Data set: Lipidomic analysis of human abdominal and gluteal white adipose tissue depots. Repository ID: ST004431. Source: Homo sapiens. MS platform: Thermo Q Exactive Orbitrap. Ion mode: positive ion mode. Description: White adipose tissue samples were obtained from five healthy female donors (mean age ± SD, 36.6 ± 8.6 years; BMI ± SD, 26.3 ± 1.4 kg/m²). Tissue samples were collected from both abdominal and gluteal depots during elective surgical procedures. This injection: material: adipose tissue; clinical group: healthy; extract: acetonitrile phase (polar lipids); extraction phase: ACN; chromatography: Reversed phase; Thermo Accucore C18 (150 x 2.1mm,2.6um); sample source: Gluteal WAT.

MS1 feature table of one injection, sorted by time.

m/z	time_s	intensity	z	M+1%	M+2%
353.2691	1065	5.5e4	-	-	-
752.7917	1065	4.3e4	-	-	-
885.6744	1067	1.3e5	-	-	-
880.7192	1067	1.1e5	1	77	-
270.3161	1067	6.0e4	-	-	-
475.3109	1067	5.4e4	-	-	-
371.8855	1067	4.7e4	-	-	-
635.8811	1067	4.5e4	-	-	-
306.2432	1070	5.4e4	-	-	-
429.8443	1070	5.1e4	-	-	-
601.4726	1070	4.9e4	-	-	-
1128.3182	1073	3.7e5	1	93	98
868.7419	1073	1.1e5	-	-	-
731.6175	1073	6.1e4	-	-	-
873.6958	1075	8.6e4	-	-	-
672.5269	1075	5.0e4	-	-	-
255.9785	1075	4.9e4	-	-	-
476.3087	1075	4.5e4	-	-	-
551.5041	1075	4.2e4	-	-	-
255.1961	1078	5.2e4	-	-	-
753.6801	1083	5.1e4	-	-	-
481.2851	1083	4.9e4	-	-	-
825.7747	1083	4.7e4	-	-	-
899.7120	1086	6.4e4	-	-	-
301.2937	1086	4.1e4	-	-	-
894.7561	1089	6.8e4	-	-	-
356.3894	1089	5.8e4	-	-	-
372.0667	1089	5.4e4	-	-	-
341.2328	1089	4.6e4	-	-	-
426.2190	1089	4.3e4	-	-	-
757.6332	1091	9.0e4	1	52	-
726.6620	1091	7.8e4	-	-	-
880.7611	1091	4.6e4	-	-	-
476.9069	1091	4.5e4	-	-	-
752.6776	1094	1.1e5	-	-	-
460.2936	1094	4.3e4	-	-	-
842.7274	1097	6.5e4	-	-	-
340.3945	1097	4.7e4	-	-	-
601.5241	1097	4.6e4	-	-	-
778.6936	1100	1.2e5	1	65	-
783.6495	1100	1.1e5	-	-	-
483.3431	1100	5.8e4	-	-	-
852.7998	1100	4.7e4	-	-	-
804.7100	1102	8.1e4	-	-	-
809.6652	1102	7.5e4	-	-	-
893.8015	1102	6.1e4	-	-	-
333.3352	1102	5.0e4	-	-	-
578.3749	1102	4.7e4	-	-	-
311.1272	1102	4.7e4	-	-	-
406.9536	1108	5.4e4	-	-	-
478.1793	1108	5.2e4	-	-	-
881.7631	1108	5.1e4	-	-	-
551.5044	1108	4.4e4	-	-	-
488.9567	1110	5.1e4	-	-	-
283.2268	1110	4.5e4	-	-	-
813.6395	1113	1.2e5	-	-	-
659.5153	1113	5.1e4	-	-	-
461.3646	1113	4.6e4	-	-	-
352.1035	1113	4.3e4	-	-	-
335.2212	1113	4.0e4	-	-	-
771.6486	1116	5.3e5	1	60	-
865.6695	1116	1.3e5	1	58	-
896.7983	1116	6.3e4	-	-	-
532.8831	1116	5.8e4	-	-	-
303.2899	1116	4.9e4	-	-	-
300.2176	1116	4.5e4	-	-	-
627.2381	1116	4.3e4	-	-	-
497.8318	1116	4.1e4	-	-	-
839.6540	1118	1.7e5	1	75	-
314.2778	1118	4.7e4	-	-	-
787.6222	1121	7.2e4	-	-	-
396.9076	1121	5.5e4	-	-	-
698.5940	1121	5.2e4	-	-	-
312.2534	1121	5.2e4	-	-	-
793.7125	1124	4.1e5	-	-	-
494.8309	1124	4.7e4	-	-	-
870.7567	1126	5.3e5	1	61	24
875.7116	1126	4.3e5	1	68	22
740.6774	1126	3.5e5	1	51	-
745.6328	1126	2.9e5	1	46	-
909.7539	1126	7.5e4	-	-	-
814.6426	1126	6.7e4	-	-	-
363.2941	1126	5.2e4	-	-	-
255.9785	1126	4.8e4	-	-	-
880.7612	1126	4.8e4	-	-	-
270.3161	1126	4.7e4	-	-	-
891.6859	1129	9.4e4	1	63	-
904.7969	1129	7.1e4	-	-	-
629.5555	1129	5.4e4	-	-	-
360.1509	1129	5.0e4	-	-	-
481.2847	1129	4.5e4	-	-	-
432.3329	1132	5.2e4	-	-	-
341.2327	1132	4.7e4	-	-	-
896.7696	1134	4.4e5	1	65	-
426.2189	1134	5.2e4	-	-	-
588.5531	1134	4.3e4	-	-	-
269.1752	1134	4.3e4	-	-	-
901.7271	1137	3.6e5	1	80	-
917.7012	1137	1.0e5	-	-	-
370.2956	1137	6.7e4	-	-	-
448.3515	1137	4.4e4	-	-	-
754.6930	1140	1.6e5	-	-	-
409.2726	1140	4.6e4	-	-	-
538.3990	1140	3.9e4	-	-	-
421.8894	1145	5.1e4	-	-	-
615.5807	1145	4.8e4	-	-	-
255.1959	1148	5.8e4	-	-	-
752.7916	1148	5.0e4	-	-	-
852.7985	1148	4.5e4	-	-	-
761.2213	1148	4.0e4	-	-	-
1142.3700	1150	2.8e5	1	114	103
406.9538	1150	4.5e4	-	-	-
299.2223	1150	4.4e4	-	-	-
670.5632	1150	4.4e4	-	-	-
832.7405	1153	1.3e5	-	-	-
837.6946	1153	1.2e5	1	79	-
878.7448	1153	5.3e4	-	-	-
402.8252	1153	5.1e4	-	-	-
283.2265	1153	4.6e4	-	-	-
863.7122	1155	6.3e4	-	-	-
755.6962	1158	8.3e4	-	-	-
629.0981	1158	4.3e4	-	-	-
759.6482	1161	1.3e5	1	53	-
531.4091	1161	5.5e4	-	-	-
261.0774	1161	5.2e4	-	-	-
291.1949	1161	5.1e4	-	-	-
371.8852	1161	4.9e4	-	-	-
780.7088	1163	2.7e5	1	57	-
785.6641	1163	2.5e5	1	55	-
833.7436	1163	6.8e4	-	-	-
806.7247	1166	2.7e5	1	54	-
811.6803	1166	2.3e5	1	62	-
858.7570	1166	6.9e4	-	-	-
699.7972	1166	4.8e4	-	-	-
312.2531	1166	4.4e4	-	-	-
922.7883	1169	1.4e5	1	69	-
927.7426	1171	1.6e5	1	71	-
672.5265	1171	5.1e4	-	-	-
400.8281	1171	4.9e4	-	-	-
551.5041	1171	4.6e4	-	-	-
839.7534	1174	7.4e4	-	-	-
818.7819	1174	5.6e4	-	-	-
893.7009	1177	4.6e5	1	55	21
699.5971	1177	5.2e4	-	-	-
407.2834	1177	5.0e4	-	-	-
269.1752	1177	4.7e4	-	-	-
841.6689	1179	4.0e5	1	55	17
659.4828	1179	5.7e4	-	-	-
453.1669	1179	5.5e4	-	-	-
902.8107	1179	5.1e4	-	-	-
728.6598	1182	1.2e5	-	-	-
683.6015	1182	1.1e5	-	-	-
299.2221	1182	5.0e4	-	-	-
396.9073	1182	4.9e4	-	-	-
307.1903	1182	4.4e4	-	-	-
867.6849	1185	5.5e5	1	66	23
919.7165	1185	3.4e5	1	58	27
815.6545	1185	2.1e5	1	62	-
926.8183	1185	1.3e5	-	-	-
721.5548	1185	1.2e5	-	-	-
271.1893	1185	6.8e4	-	-	-
575.1263	1185	6.4e4	-	-	-
877.8018	1185	5.9e4	-	-	-
392.2653	1185	5.5e4	-	-	-
774.2752	1187	5.7e4	-	-	-
432.3328	1187	5.2e4	-	-	-
532.8829	1187	5.1e4	-	-	-
263.1645	1187	4.8e4	-	-	-
571.4295	1190	8.4e4	-	-	-
709.5167	1190	6.6e4	-	-	-
424.8981	1190	6.2e4	-	-	-
619.3532	1190	5.5e4	-	-	-
372.0665	1190	4.7e4	-	-	-
901.8025	1193	1.6e5	-	-	-
541.4515	1193	5.9e4	-	-	-
688.5227	1193	5.2e4	-	-	-
371.8852	1193	5.1e4	-	-	-
270.3160	1193	4.7e4	-	-	-
773.6642	1196	5.3e5	1	50	15
408.2308	1196	5.5e4	-	-	-
255.9785	1196	5.5e4	-	-	-
314.2777	1196	5.4e4	-	-	-
687.2031	1196	5.3e4	-	-	-
371.1634	1198	2.6e5	1	21	-
478.1791	1198	5.6e4	-	-	-
504.3212	1198	5.3e4	-	-	-
542.9290	1198	5.2e4	-	-	-
426.8426	1198	5.0e4	-	-	-
402.3585	1198	4.8e4	-	-	-
643.8356	1198	4.6e4	-	-	-
479.1073	1201	5.4e4	-	-	-
261.0929	1201	5.0e4	-	-	-
264.9288	1204	4.9e4	-	-	-
306.2431	1204	4.8e4	-	-	-
488.3595	1206	6.7e4	-	-	-
648.4637	1206	5.5e4	-	-	-
427.2463	1206	5.2e4	-	-	-
834.7562	1209	4.9e5	1	57	-
839.7122	1209	3.7e5	1	60	-
886.7889	1209	1.6e5	1	60	-
